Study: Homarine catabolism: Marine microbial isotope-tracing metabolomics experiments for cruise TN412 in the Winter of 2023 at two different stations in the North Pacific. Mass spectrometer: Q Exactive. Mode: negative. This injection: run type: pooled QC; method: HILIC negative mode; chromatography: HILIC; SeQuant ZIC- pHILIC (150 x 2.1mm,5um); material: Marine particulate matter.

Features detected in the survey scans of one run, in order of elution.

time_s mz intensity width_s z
891 156.000 5.2e4 8 -
891 255.923 5.1e4 5 -
891 116.927 2.8e5 17 -
891 61.004 4.0e4 13 -
892 245.426 4.1e4 19 -
894 148.112 4.0e4 6 -
895 91.029 1.1e5 8 -
895 141.001 7.7e4 10 -
895 212.017 4.7e4 68 -
896 176.932 1.1e5 3 -
897 200.986 4.2e5 6 -
898 215.074 1.6e5 217 -
899 103.998 4.4e5 6 -
899 137.940 4.1e5 5 -
899 118.941 4.0e5 3 -
903 198.927 3.5e5 9 -
904 213.073 3.5e5 7 -
906 96.888 3.9e5 15 -
909 218.893 3.3e5 16 -
914 135.944 2.8e5 13 -
914 213.073 3.2e5 12 -
914 217.897 2.4e5 8 -
915 73.028 3.7e5 12 -
915 215.074 3.6e5 17 -
915 249.977 2.7e5 24 -
918 74.024 1.5e5 12 -
919 118.941 4.4e5 23 -
919 61.115 2.2e5 17 -
920 91.021 2.8e5 164 -
921 138.937 3.1e5 18 -
923 137.940 3.9e5 24 -
923 255.233 2.0e5 20 -
923 61.027 1.1e5 14 -
924 96.713 1.9e5 4 -
924 534.765 9.0e4 9 -
925 87.044 3.9e5 174 -
927 61.017 3.3e5 12 -
927 214.080 2.0e5 105 -
927 470.885 8.6e4 9 -
928 196.885 1.3e5 12 -
928 434.814 1.1e5 6 -
929 106.040 4.1e5 4 -
929 109.040 1.5e5 6 -
929 283.264 1.2e5 14 -
930 184.007 1.0e5 9 -
931 434.800 1.3e5 6 -
931 276.866 6.0e4 10 -
932 325.849 1.0e5 8 -
932 385.820 7.4e4 4 -
932 326.848 7.1e4 10 -
933 154.965 1.3e5 7 -
933 436.798 7.1e4 4 -
933 107.035 6.4e4 3 -
933 227.881 6.0e4 8 -
933 124.035 3.7e4 11 -
934 336.834 9.7e4 17 -
934 337.834 5.9e4 8 -
935 287.850 5.3e4 17 -
937 256.877 9.3e4 22 -
938 128.967 1.1e5 14 -
938 238.879 6.8e4 26 -
939 61.027 7.3e4 29 -
939 212.017 4.3e4 71 -
940 306.893 5.0e4 8 -
940 248.905 4.4e4 19 -
942 237.124 4.9e4 31 -
943 186.958 3.9e4 15 -
943 81.045 3.6e4 7 -
944 116.927 2.9e5 18 -
944 336.846 3.7e4 7 -
945 296.870 4.7e4 37 -
946 61.115 1.1e5 11 -
949 138.937 6.4e4 29 -
950 61.003 8.7e4 19 -
950 117.018 4.5e4 14 -
952 194.930 1.8e5 49 -
952 196.928 7.3e4 41 -
955 176.932 1.0e5 45 -
955 253.922 5.1e4 21 -
956 95.979 5.9e4 66 -
957 123.055 4.5e4 24 -
958 116.927 3.7e5 14 -
958 175.024 1.9e5 9 -
958 254.919 5.4e4 52 -
958 215.009 4.3e4 15 -
959 61.017 1.5e5 6 -
959 165.019 3.9e4 28 -
960 106.040 2.8e5 9 -
960 84.008 4.9e4 71 -
964 234.923 5.1e4 34 -
966 141.000 8.7e4 35 -
967 252.921 1.1e5 42 -
967 61.004 5.9e4 28 -
969 61.027 7.2e4 17 -
970 210.059 4.1e4 47 -
971 205.159 8.1e4 322 -
972 61.004 5.1e4 10 -
975 106.040 4.3e5 15 -
975 121.051 3.9e4 9 -
975 210.908 3.7e4 31 -
